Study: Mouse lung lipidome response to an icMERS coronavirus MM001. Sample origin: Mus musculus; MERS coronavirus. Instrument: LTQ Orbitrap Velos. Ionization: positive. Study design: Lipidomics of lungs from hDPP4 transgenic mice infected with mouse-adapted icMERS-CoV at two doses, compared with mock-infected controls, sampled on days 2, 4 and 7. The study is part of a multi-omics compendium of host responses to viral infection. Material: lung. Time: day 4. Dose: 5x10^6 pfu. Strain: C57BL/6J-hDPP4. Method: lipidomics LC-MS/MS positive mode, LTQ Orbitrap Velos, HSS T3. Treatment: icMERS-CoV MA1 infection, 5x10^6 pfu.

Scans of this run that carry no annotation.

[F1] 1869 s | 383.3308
366.320 ... 0.08; 365.379 ... 1.00; 355.395 ... 0.09; 347.365 ... 0.04; 327.314 ... 0.03; 323.292 ... 0.10; 309.325 ... 0.04; 271.259 ... 0.03; 257.247 ... 0.09; 247.255 ... 0.07; 239.283 ... 0.04; 163.198 ... 0.05

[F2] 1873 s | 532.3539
528.357 ... 0.68; 473.406 ... 0.65; 420.235 ... 1.00; 306.773 ... 0.64; 188.923 ... 0.62; 184.074 ... 0.64; 173.085 ... 0.64; 169.810 ... 0.66; 159.093 ... 0.63; 138.144 ... 0.69; 121.065 ... 0.86; 119.086 ... 0.68; 109.101 ... 0.98; 95.086 ... 0.72

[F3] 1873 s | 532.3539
516.546 ... 0.08; 515.514 ... 0.61; 514.530 ... 1.00; 513.884 ... 0.13; 497.723 ... 0.09; 496.572 ... 0.16; 487.435 ... 0.11; 476.428 ... 0.54; 475.415 ... 0.22; 474.451 ... 0.16; 473.508 ... 0.11; 472.528 ... 0.09; 406.324 ... 0.12; 280.703 ... 0.08

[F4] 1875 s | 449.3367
433.331 ... 0.35; 432.422 ... 0.44; 431.531 ... 1.00; 391.333 ... 0.08; 373.130 ... 0.10; 368.191 ... 0.08; 362.021 ... 0.09; 313.196 ... 0.08; 308.289 ... 0.16; 289.315 ... 0.25; 281.319 ... 0.15; 231.864 ... 0.08; 165.098 ... 0.16; 141.179 ... 0.19

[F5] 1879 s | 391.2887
373.357 ... 0.09; 279.151 ... 1.00; 261.089 ... 0.28; 166.991 ... 0.17; 149.032 ... 0.87; 113.105 ... 0.40; 71.092 ... 0.18

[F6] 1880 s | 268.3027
251.236 ... 1.00; 248.257 ... 0.05; 227.248 ... 0.09; 226.260 ... 0.27; 224.231 ... 0.05; 223.203 ... 0.17; 212.232 ... 0.10; 204.197 ... 0.10; 195.073 ... 0.10; 170.130 ... 0.05; 125.149 ... 0.11; 123.080 ... 0.07; 98.099 ... 0.06; 97.043 ... 0.22

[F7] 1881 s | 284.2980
267.272 ... 0.86; 266.311 ... 1.00; 249.253 ... 0.07; 239.247 ... 0.44; 225.233 ... 0.10; 224.188 ... 0.10; 214.231 ... 0.05; 213.272 ... 0.07; 212.150 ... 0.07; 207.877 ... 0.08; 200.239 ... 0.08; 199.188 ... 0.06; 184.160 ... 0.10; 154.135 ... 0.05

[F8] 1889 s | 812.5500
795.344 ... 0.05; 794.671 ... 1.00; 778.739 ... 0.03; 776.746 ... 0.06; 753.626 ... 0.15; 725.765 ... 0.04; 674.637 ... 0.04; 671.645 ... 0.14; 653.676 ... 0.04; 632.656 ... 0.04; 627.688 ... 0.38; 592.447 ... 0.03; 184.123 ... 0.28

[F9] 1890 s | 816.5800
799.698 ... 0.08; 798.646 ... 1.00; 780.611 ... 0.10; 716.576 ... 0.15; 676.563 ... 0.41; 675.650 ... 0.09; 631.735 ... 0.04; 184.035 ... 0.12

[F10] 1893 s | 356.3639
348.414 ... 0.09; 340.388 ... 0.06; 328.384 ... 0.34; 321.375 ... 0.07; 312.314 ... 0.09; 311.366 ... 0.12; 310.290 ... 0.20; 298.317 ... 0.13; 297.320 ... 0.23; 284.246 ... 0.08; 269.132 ... 0.14; 268.241 ... 0.08; 243.296 ... 1.00; 189.113 ... 0.08

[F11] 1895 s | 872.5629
854.657 ... 1.00; 836.760 ... 0.13; 756.680 ... 0.11; 754.623 ... 0.26; 738.614 ... 0.08; 737.608 ... 0.18; 728.588 ... 0.15; 726.632 ... 0.42; 712.602 ... 0.48; 700.632 ... 0.50; 699.687 ... 0.24; 687.739 ... 0.24; 646.537 ... 0.08; 184.055 ... 0.26

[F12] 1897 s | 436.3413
418.367 ... 0.06; 361.014 ... 0.23; 343.003 ... 1.00; 210.951 ... 0.04; 184.073 ... 0.08; 149.023 ... 0.11; 113.060 ... 0.06; 98.984 ... 0.12

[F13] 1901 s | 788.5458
771.702 ... 0.07; 770.654 ... 1.00; 756.618 ... 0.05; 754.665 ... 0.07; 752.688 ... 0.05; 729.556 ... 0.03; 711.656 ... 0.04; 688.566 ... 0.07; 648.621 ... 0.03; 647.643 ... 0.13; 603.633 ... 0.51; 364.267 ... 0.03; 184.067 ... 0.63

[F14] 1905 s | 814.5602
796.673 ... 1.00; 780.759 ... 0.03; 778.670 ... 0.06; 737.726 ... 0.03; 714.616 ... 0.66; 674.579 ... 0.19; 673.653 ... 0.13; 629.762 ... 0.06; 184.066 ... 0.22

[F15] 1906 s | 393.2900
375.425 ... 0.41; 335.413 ... 0.19; 281.227 ... 1.00; 280.263 ... 0.66; 279.292 ... 0.21; 263.205 ... 0.16; 262.212 ... 0.15; 169.120 ... 0.10; 168.075 ... 0.13; 167.079 ... 0.11; 151.101 ... 0.41; 150.094 ... 0.64; 149.055 ... 0.76; 113.145 ... 0.40

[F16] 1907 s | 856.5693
838.708 ... 1.00; 822.815 ... 0.06; 820.790 ... 0.13; 756.673 ... 0.04; 715.649 ... 0.03; 700.598 ... 0.04; 671.690 ... 0.04; 184.049 ... 0.18

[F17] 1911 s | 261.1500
244.142 ... 0.16; 243.118 ... 0.62; 233.203 ... 0.05; 226.097 ... 0.07; 225.229 ... 0.12; 217.274 ... 0.08; 215.157 ... 0.10; 205.143 ... 0.68; 203.197 ... 0.22; 201.208 ... 0.06; 185.226 ... 0.05; 177.157 ... 0.07; 163.184 ... 0.17; 135.111 ... 1.00

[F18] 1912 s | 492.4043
483.730 ... 0.07; 475.406 ... 0.70; 474.555 ... 1.00; 463.400 ... 0.04; 460.508 ... 0.07; 457.332 ... 0.09; 447.358 ... 0.29; 435.441 ... 0.04; 433.466 ... 0.08; 431.780 ... 0.05; 418.467 ... 0.05; 391.391 ... 0.08; 331.412 ... 0.05; 125.966 ... 0.31

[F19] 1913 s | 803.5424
785.704 ... 0.14; 662.619 ... 0.04; 618.717 ... 0.04; 413.293 ... 1.00

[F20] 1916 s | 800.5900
783.703 ... 0.13; 782.615 ... 1.00; 768.692 ... 0.05; 764.678 ... 0.10; 757.580 ... 0.05; 741.680 ... 0.04; 659.621 ... 0.24; 641.633 ... 0.06; 620.591 ... 0.05; 615.671 ... 0.18; 560.236 ... 0.06; 409.299 ... 0.05; 184.027 ... 0.12

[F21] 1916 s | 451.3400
434.495 ... 0.14; 433.458 ... 1.00; 432.803 ... 0.05; 415.511 ... 0.11; 410.386 ... 0.03; 409.453 ... 0.04; 392.316 ... 0.15; 391.294 ... 0.13; 193.149 ... 0.04; 169.204 ... 0.06; 165.082 ... 0.04; 151.178 ... 0.04; 123.154 ... 0.05; 109.102 ... 0.04

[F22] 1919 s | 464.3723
447.464 ... 0.46; 446.447 ... 1.00; 432.454 ... 0.03; 429.375 ... 0.06; 428.429 ... 0.09; 422.505 ... 0.04; 421.380 ... 0.05; 407.662 ... 0.06; 406.495 ... 0.08; 405.409 ... 0.04; 391.368 ... 0.28; 366.275 ... 0.04; 184.038 ... 0.03; 163.175 ... 0.05

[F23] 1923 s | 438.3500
421.380 ... 0.12; 420.417 ... 0.41; 393.344 ... 1.00; 392.399 ... 0.22; 345.106 ... 0.05; 340.396 ... 0.05

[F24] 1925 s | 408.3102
392.441 ... 0.04; 391.472 ... 1.00; 390.395 ... 0.49; 353.427 ... 0.04; 350.434 ... 0.04; 349.333 ... 0.10; 348.395 ... 0.07; 335.395 ... 0.03; 296.340 ... 0.06; 295.134 ... 0.06

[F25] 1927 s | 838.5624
821.799 ... 0.03; 820.723 ... 1.00; 802.677 ... 0.08; 795.690 ... 0.05; 780.702 ... 0.04; 779.673 ... 0.32; 778.737 ... 0.05; 740.657 ... 0.07; 700.644 ... 0.09; 697.701 ... 0.23; 660.596 ... 0.15; 653.648 ... 0.15; 184.131 ... 0.16

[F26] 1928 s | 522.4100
504.343 ... 0.09; 184.073 ... 1.00; 104.107 ... 0.39

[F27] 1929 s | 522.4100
505.389 ... 0.31; 504.472 ... 1.00; 487.580 ... 0.06; 486.507 ... 0.05; 478.654 ... 0.03; 477.432 ... 0.04; 464.525 ... 0.07; 463.428 ... 0.04; 462.523 ... 0.05; 459.432 ... 0.04; 184.058 ... 0.16

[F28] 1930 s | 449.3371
432.378 ... 0.23; 431.475 ... 1.00; 421.414 ... 0.23; 408.411 ... 0.36; 406.197 ... 0.18; 391.318 ... 0.48; 337.183 ... 0.13; 333.386 ... 0.25; 326.349 ... 0.14; 293.247 ... 0.14; 189.202 ... 0.17; 187.104 ... 0.16; 123.145 ... 0.14; 121.139 ... 0.15

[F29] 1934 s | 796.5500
779.542 ... 0.04; 778.635 ... 1.00; 760.640 ... 0.12; 753.616 ... 0.05; 737.615 ... 0.43; 735.492 ... 0.05; 708.586 ... 0.05; 698.632 ... 0.03; 655.582 ... 0.39; 637.698 ... 0.07; 613.635 ... 0.05; 433.413 ... 0.06; 364.256 ... 0.03; 184.053 ... 0.84

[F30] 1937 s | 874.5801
857.779 ... 0.06; 856.702 ... 1.00; 840.714 ... 0.16; 838.677 ... 0.16; 815.616 ... 0.11; 786.642 ... 0.08; 756.669 ... 0.07; 733.660 ... 0.05; 718.603 ... 0.06; 714.643 ... 0.06; 702.570 ... 0.07; 689.749 ... 0.22; 688.671 ... 0.05; 184.020 ... 0.16

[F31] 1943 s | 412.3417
395.359 ... 0.08; 394.425 ... 0.48; 384.436 ... 0.05; 382.322 ... 0.04; 341.256 ... 0.04; 338.343 ... 0.16; 301.171 ... 0.10; 267.306 ... 0.39; 146.063 ... 1.00; 128.062 ... 0.09

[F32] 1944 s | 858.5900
841.578 ... 0.04; 840.711 ... 1.00; 840.072 ... 0.06; 824.740 ... 0.06; 822.698 ... 0.14; 799.619 ... 0.05; 718.615 ... 0.11; 717.665 ... 0.03; 700.639 ... 0.04; 673.648 ... 0.06; 524.474 ... 0.06; 184.063 ... 0.12

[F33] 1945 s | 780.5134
763.359 ... 0.04; 762.660 ... 1.00; 762.019 ... 0.08; 744.620 ... 0.07; 721.631 ... 0.36; 720.807 ... 0.03; 639.648 ... 0.75; 638.452 ... 0.05; 597.703 ... 0.04; 540.394 ... 0.17; 417.360 ... 0.10; 399.341 ... 0.09; 364.344 ... 0.06; 184.100 ... 0.23

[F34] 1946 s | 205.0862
183.878 ... 0.80; 176.796 ... 1.00; 175.003 ... 0.77; 165.108 ... 0.92; 159.115 ... 0.85; 128.845 ... 0.78; 119.028 ... 0.98; 112.957 ... 0.77

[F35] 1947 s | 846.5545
828.702 ... 1.00; 814.824 ... 0.04; 810.630 ... 0.07; 787.631 ... 0.10; 705.645 ... 0.06; 680.520 ... 0.04; 674.600 ... 0.04; 666.563 ... 0.14; 661.753 ... 0.14; 660.641 ... 0.04; 646.572 ... 0.05; 595.162 ... 0.04; 594.511 ... 0.85; 184.086 ... 0.20

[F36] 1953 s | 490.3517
473.426 ... 1.00; 471.827 ... 0.04; 455.404 ... 0.18; 329.206 ... 0.14; 151.152 ... 0.07

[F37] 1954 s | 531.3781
514.433 ... 0.23; 513.502 ... 1.00; 503.603 ... 0.08; 499.455 ... 0.05; 495.573 ... 0.14; 487.392 ... 0.06; 486.524 ... 0.06; 485.518 ... 0.06; 475.479 ... 0.31; 473.536 ... 0.12; 471.462 ... 0.05; 433.492 ... 0.07; 419.386 ... 0.04; 247.108 ... 0.05

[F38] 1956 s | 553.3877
536.786 ... 0.04; 535.576 ... 0.80; 534.597 ... 0.07; 517.605 ... 0.04; 495.486 ... 0.09; 493.536 ... 0.04; 427.341 ... 1.00; 409.329 ... 0.16; 373.358 ... 0.10; 317.300 ... 0.32; 184.074 ... 0.03

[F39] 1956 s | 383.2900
365.320 ... 0.20; 355.376 ... 1.00; 354.373 ... 0.60; 341.237 ... 0.06; 324.335 ... 0.04; 324.229 ... 0.05; 323.226 ... 0.09; 247.242 ... 0.06; 95.086 ... 0.04

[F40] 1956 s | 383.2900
366.437 ... 0.04; 365.409 ... 1.00; 347.387 ... 0.04; 342.284 ... 0.11; 327.170 ... 0.03; 325.342 ... 0.03; 324.371 ... 0.08; 323.334 ... 0.62; 308.960 ... 0.04; 295.339 ... 0.03; 281.348 ... 0.05; 247.231 ... 0.08; 163.210 ... 0.05

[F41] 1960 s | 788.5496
771.655 ... 0.09; 770.636 ... 0.95; 756.591 ... 0.11; 754.710 ... 0.09; 752.711 ... 0.06; 729.592 ... 0.14; 728.563 ... 0.05; 647.602 ... 0.19; 603.674 ... 0.33; 513.369 ... 0.08; 364.306 ... 0.10; 313.255 ... 0.05; 185.031 ... 0.04; 184.053 ... 1.00

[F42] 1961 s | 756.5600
738.613 ... 0.09; 697.595 ... 1.00; 615.622 ... 0.05; 573.642 ... 0.13; 184.089 ... 0.39

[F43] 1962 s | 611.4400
416.038 ... 0.14; 401.983 ... 0.08; 356.070 ... 1.00; 355.069 ... 0.77; 345.228 ... 0.08; 327.217 ... 0.08; 300.062 ... 0.09; 299.061 ... 0.11; 285.010 ... 0.12; 281.051 ... 0.09; 239.094 ... 0.10; 222.084 ... 0.08; 221.084 ... 0.20; 149.045 ... 0.11

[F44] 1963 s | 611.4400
594.337 ... 0.18; 593.380 ... 0.35; 578.205 ... 0.08; 553.537 ... 0.11; 551.518 ... 0.04; 372.153 ... 0.07; 371.162 ... 0.06; 357.126 ... 0.19; 356.138 ... 1.00; 355.120 ... 0.84; 327.323 ... 0.10; 283.353 ... 0.05; 282.157 ... 0.04; 281.098 ... 0.06

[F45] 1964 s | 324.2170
307.279 ... 0.20; 296.195 ... 0.03; 290.312 ... 0.03; 288.343 ... 0.03; 282.301 ... 0.19; 279.215 ... 1.00; 265.303 ... 0.10; 264.218 ... 0.10; 254.313 ... 0.08; 240.254 ... 0.07

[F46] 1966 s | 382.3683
365.365 ... 0.30; 364.417 ... 1.00; 355.348 ... 0.35; 346.380 ... 0.08; 341.281 ... 0.20; 338.359 ... 0.03; 337.328 ... 0.04; 336.356 ... 0.03; 324.373 ... 0.06; 323.350 ... 0.64

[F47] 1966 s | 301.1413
283.303 ... 1.00; 273.284 ... 0.16; 271.742 ... 0.07; 265.308 ... 0.12; 255.240 ... 0.15; 245.243 ... 0.21; 241.214 ... 0.15; 240.216 ... 0.15; 227.253 ... 0.06; 217.271 ... 0.09; 205.250 ... 0.08; 189.140 ... 0.14; 171.088 ... 0.06; 169.198 ... 0.07

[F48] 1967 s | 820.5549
802.612 ... 0.72; 788.607 ... 0.05; 784.674 ... 0.11; 777.554 ... 0.17; 762.801 ... 0.06; 761.590 ... 1.00; 720.662 ... 0.05; 697.688 ... 0.05; 679.592 ... 0.32; 654.514 ... 0.05; 637.587 ... 0.10; 635.693 ... 0.07; 364.265 ... 0.10; 184.029 ... 0.82

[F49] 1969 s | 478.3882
461.472 ... 0.43; 460.342 ... 1.00; 443.115 ... 0.12; 433.525 ... 0.16; 421.488 ... 0.04; 420.389 ... 0.13; 419.390 ... 0.11; 418.452 ... 0.08; 415.341 ... 0.10; 391.407 ... 0.30; 381.424 ... 0.04; 337.330 ... 0.09; 301.135 ... 0.04; 168.049 ... 0.04

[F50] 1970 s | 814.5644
796.687 ... 1.00; 778.659 ... 0.07; 771.593 ... 0.04; 755.736 ... 0.04; 714.610 ... 0.09; 674.567 ... 0.10; 673.665 ... 0.23; 655.626 ... 0.08; 634.577 ... 0.05; 629.695 ... 0.09; 184.075 ... 0.17

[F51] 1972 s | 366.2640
348.331 ... 1.00; 338.381 ... 0.20; 334.401 ... 0.11; 330.327 ... 0.10; 325.257 ... 0.07; 324.392 ... 0.22; 321.721 ... 0.11; 320.378 ... 0.13; 309.212 ... 0.15; 307.293 ... 0.09; 306.305 ... 0.16; 303.267 ... 0.08; 268.337 ... 0.06; 226.266 ... 0.11

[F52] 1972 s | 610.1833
418.994 ... 0.14; 415.036 ... 0.09; 400.984 ... 0.26; 355.070 ... 1.00; 344.976 ... 0.15; 299.061 ... 0.40; 285.009 ... 0.92; 283.263 ... 0.10; 281.051 ... 0.28; 266.999 ... 0.15; 239.094 ... 0.25; 221.084 ... 0.59; 167.055 ... 0.07; 149.045 ... 0.47

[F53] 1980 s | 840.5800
823.652 ... 0.04; 822.714 ... 1.00; 804.712 ... 0.07; 781.653 ... 0.12; 740.627 ... 0.42; 702.710 ... 0.07; 700.583 ... 0.23; 699.746 ... 0.09; 655.710 ... 0.35; 184.088 ... 0.10

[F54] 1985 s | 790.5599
773.718 ... 0.04; 772.717 ... 0.76; 758.745 ... 0.03; 756.795 ... 0.12; 690.596 ... 0.08; 650.585 ... 0.08; 649.646 ... 0.10; 605.648 ... 1.00; 184.046 ... 0.16

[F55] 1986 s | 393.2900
376.365 ... 0.31; 375.367 ... 1.00; 357.434 ... 0.12; 337.372 ... 0.09; 335.411 ... 0.39; 333.395 ... 0.08; 281.231 ... 0.49; 280.226 ... 0.38; 279.246 ... 0.09; 263.212 ... 0.10; 151.160 ... 0.33; 150.038 ... 0.36; 149.043 ... 0.47; 113.144 ... 0.24

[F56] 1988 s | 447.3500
431.287 ... 0.27; 430.352 ... 0.20; 429.458 ... 0.89; 403.308 ... 0.07; 402.282 ... 0.06; 401.414 ... 0.07; 391.423 ... 0.09; 389.462 ... 0.10; 387.296 ... 0.09; 307.228 ... 0.30; 289.213 ... 1.00; 288.348 ... 0.14; 148.977 ... 0.09; 141.111 ... 0.87

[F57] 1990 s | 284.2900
268.127 ... 0.09; 267.282 ... 0.89; 266.274 ... 1.00; 256.301 ... 0.11; 255.200 ... 0.06; 249.283 ... 0.11; 248.313 ... 0.22; 239.240 ... 0.28; 238.092 ... 0.05; 226.225 ... 0.11; 223.187 ... 0.07; 210.226 ... 0.15; 184.221 ... 0.09; 178.210 ... 0.06

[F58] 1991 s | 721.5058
185.077 ... 0.10; 184.073 ... 1.00

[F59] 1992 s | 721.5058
704.567 ... 0.40; 703.681 ... 1.00; 702.838 ... 0.50; 686.475 ... 0.12; 685.438 ... 0.20; 663.541 ... 0.24; 661.520 ... 0.33; 631.640 ... 0.11; 623.605 ... 0.47; 606.698 ... 0.32; 597.598 ... 0.22; 451.454 ... 0.14; 364.440 ... 0.15; 184.039 ... 0.88

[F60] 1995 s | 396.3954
380.385 ... 0.03; 379.426 ... 0.18; 378.408 ... 1.00; 368.449 ... 0.24; 364.370 ... 0.09; 360.375 ... 0.15; 352.366 ... 0.06; 340.370 ... 0.09; 338.419 ... 0.05; 336.281 ... 0.14; 311.386 ... 0.03; 194.234 ... 0.04; 151.110 ... 0.05; 137.044 ... 0.05
